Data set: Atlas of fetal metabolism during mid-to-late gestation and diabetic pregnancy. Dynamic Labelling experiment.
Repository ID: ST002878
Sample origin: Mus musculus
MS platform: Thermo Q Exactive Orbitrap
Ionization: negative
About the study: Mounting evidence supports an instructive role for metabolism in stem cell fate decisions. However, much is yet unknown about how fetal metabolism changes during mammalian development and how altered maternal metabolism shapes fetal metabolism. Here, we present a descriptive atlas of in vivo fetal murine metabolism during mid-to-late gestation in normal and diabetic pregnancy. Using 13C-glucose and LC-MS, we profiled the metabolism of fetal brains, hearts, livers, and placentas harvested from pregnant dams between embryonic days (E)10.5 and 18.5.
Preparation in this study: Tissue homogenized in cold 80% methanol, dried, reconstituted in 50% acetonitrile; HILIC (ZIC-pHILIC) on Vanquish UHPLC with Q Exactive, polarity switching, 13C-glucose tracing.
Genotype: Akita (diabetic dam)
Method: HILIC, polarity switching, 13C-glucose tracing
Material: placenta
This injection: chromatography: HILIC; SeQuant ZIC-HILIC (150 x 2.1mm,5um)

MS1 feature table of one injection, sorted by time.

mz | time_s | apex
482.959 | 624 | 1.7e5
463.997 | 624 | 7.1e4
362.049 | 624 | 6.6e4
402.993 | 624 | 3.9e4
485.979 | 624 | 3.8e4
86.031 | 624 | 2.9e4
507.961 | 624 | 2.1e4
310.901 | 624 | 1.5e4
854.125 | 624 | 1.4e4
288.908 | 624 | 1.2e4
167.064 | 624 | 1.2e4
221.081 | 624 | 9.3e3
103.002 | 624 | 8.7e3
523.936 | 624 | 8.7e3
141.054 | 624 | 7.8e3
85.028 | 627 | 9.5e4
189.039 | 627 | 1.2e4
218.909 | 627 | 9.2e3
87.035 | 627 | 8.5e3
311.000 | 631 | 2.3e4
368.021 | 631 | 1.1e4
535.082 | 634 | 1.6e5
356.386 | 634 | 6.1e4
162.892 | 634 | 4.3e4
238.869 | 634 | 4.1e4
160.891 | 634 | 3.4e4
156.893 | 634 | 2.7e4
145.050 | 634 | 2.4e4
236.869 | 634 | 2.3e4
164.894 | 634 | 1.9e4
161.892 | 634 | 1.8e4
131.035 | 634 | 1.6e4
224.082 | 634 | 1.1e4
82.040 | 634 | 9.2e3
133.039 | 634 | 8.8e3
294.992 | 637 | 1.7e5
234.982 | 637 | 1.6e5
114.017 | 637 | 1.3e5
213.000 | 637 | 1.2e5
174.011 | 637 | 8.3e4
130.021 | 637 | 7.7e4
175.014 | 637 | 6.8e4
88.011 | 637 | 6.1e4
340.946 | 637 | 5.5e4
274.975 | 637 | 5.0e4
230.985 | 637 | 4.9e4
131.024 | 637 | 4.6e4
169.010 | 637 | 3.0e4
159.892 | 637 | 2.8e4
176.018 | 637 | 2.3e4
304.060 | 637 | 2.0e4
231.990 | 637 | 1.9e4
114.935 | 637 | 1.7e4
158.891 | 637 | 1.5e4
138.054 | 637 | 9.5e3
169.122 | 637 | 8.2e3
72.008 | 637 | 8.1e3
116.024 | 637 | 7.9e3
175.023 | 641 | 7.3e4
157.013 | 641 | 4.0e4
481.975 | 641 | 4.0e4
103.038 | 641 | 1.2e4
105.054 | 641 | 1.1e4
127.038 | 641 | 9.6e3
221.117 | 641 | 9.5e3
386.032 | 644 | 2.2e4
160.050 | 644 | 8.6e3
304.077 | 647 | 6.7e4
134.893 | 647 | 6.7e4
259.021 | 647 | 5.9e4
208.933 | 647 | 5.0e4
286.911 | 647 | 2.6e4
171.999 | 647 | 2.0e4
276.865 | 647 | 1.8e4
360.969 | 651 | 1.6e5
260.891 | 651 | 8.9e4
238.909 | 651 | 5.7e4
240.869 | 651 | 5.2e4
168.989 | 651 | 5.1e4
363.979 | 651 | 4.5e4
366.989 | 651 | 4.1e4
237.870 | 651 | 3.7e4
220.898 | 651 | 3.3e4
234.871 | 651 | 3.2e4
210.930 | 651 | 2.2e4
354.894 | 651 | 2.1e4
239.870 | 651 | 1.9e4
382.951 | 651 | 1.5e4
286.889 | 651 | 1.2e4
246.056 | 651 | 1.1e4
264.951 | 654 | 6.4e4
615.089 | 654 | 5.1e4
554.084 | 654 | 4.1e4
136.890 | 654 | 2.3e4
242.871 | 654 | 2.0e4
166.973 | 654 | 1.7e4
597.079 | 654 | 1.4e4
286.933 | 654 | 1.2e4
180.925 | 654 | 1.1e4
145.013 | 658 | 1.6e4
246.897 | 658 | 1.4e4
182.930 | 658 | 9.3e3
83.012 | 658 | 9.1e3
149.059 | 658 | 8.4e3
220.886 | 661 | 1.7e4
326.850 | 661 | 1.6e4
260.879 | 661 | 1.4e4
201.134 | 665 | 1.6e5
368.997 | 665 | 4.3e4
223.116 | 665 | 1.5e4
306.075 | 665 | 1.4e4
335.900 | 668 | 1.1e4
386.845 | 668 | 1.0e4
153.090 | 668 | 7.9e3
462.065 | 672 | 1.2e5
230.528 | 672 | 1.0e5
219.938 | 672 | 1.4e4
436.842 | 672 | 1.2e4
440.858 | 675 | 2.0e4
319.898 | 675 | 1.6e4
194.895 | 675 | 1.4e4
216.134 | 675 | 1.0e4
189.123 | 679 | 5.7e4
161.092 | 679 | 1.6e4
330.879 | 679 | 9.7e3
579.024 | 682 | 7.9e4
99.924 | 682 | 4.8e4
132.922 | 682 | 3.2e4
260.928 | 682 | 2.7e4
270.887 | 682 | 2.3e4
171.073 | 682 | 2.3e4
194.914 | 682 | 2.3e4
116.932 | 682 | 1.8e4
244.873 | 682 | 1.6e4
343.009 | 682 | 1.3e4
899.285 | 682 | 1.2e4
253.905 | 682 | 1.1e4
456.832 | 682 | 1.0e4
180.074 | 682 | 1.0e4
362.876 | 682 | 8.1e3
300.902 | 682 | 8.0e3
521.980 | 686 | 1.5e5
114.932 | 686 | 1.3e5
192.910 | 686 | 1.3e5
273.882 | 686 | 9.8e4
196.902 | 686 | 9.3e4
118.925 | 686 | 6.3e4
176.894 | 686 | 5.4e4
350.859 | 686 | 4.3e4
274.879 | 686 | 3.8e4
136.941 | 686 | 3.7e4
543.962 | 686 | 2.6e4
442.015 | 686 | 2.5e4
178.901 | 686 | 2.5e4
177.901 | 686 | 1.9e4
138.909 | 686 | 1.5e4
215.063 | 686 | 1.3e4
264.159 | 686 | 7.8e3
116.024 | 686 | 6.8e3
312.913 | 689 | 5.8e4
277.923 | 689 | 5.5e4
237.098 | 689 | 1.8e4
166.045 | 689 | 1.4e4
359.869 | 689 | 1.1e4
386.180 | 689 | 8.8e3
320.873 | 689 | 8.8e3
129.999 | 689 | 7.4e3
206.948 | 692 | 1.0e5
259.021 | 692 | 4.0e4
237.931 | 692 | 3.5e4
168.989 | 692 | 1.9e4
361.002 | 692 | 9.2e3
294.902 | 696 | 1.4e5
171.959 | 696 | 3.5e4
417.973 | 696 | 3.3e4
96.987 | 696 | 1.6e4
426.858 | 696 | 1.5e4
434.853 | 696 | 8.3e3
172.949 | 696 | 8.0e3
224.905 | 696 | 6.9e3
334.895 | 699 | 1.4e5
204.912 | 699 | 1.2e5
320.894 | 699 | 5.9e4
156.950 | 699 | 1.7e4
321.010 | 699 | 1.6e4
209.089 | 699 | 1.4e4
520.808 | 699 | 1.3e4
359.890 | 699 | 1.2e4
526.816 | 699 | 1.1e4
164.045 | 699 | 9.1e3
281.901 | 699 | 7.9e3
438.863 | 699 | 7.7e3
400.866 | 702 | 6.8e4
268.923 | 702 | 5.2e4
350.869 | 702 | 4.4e4
293.898 | 702 | 1.6e4
393.955 | 702 | 1.5e4
110.938 | 702 | 1.4e4
98.950 | 702 | 8.8e3
246.903 | 702 | 7.7e3
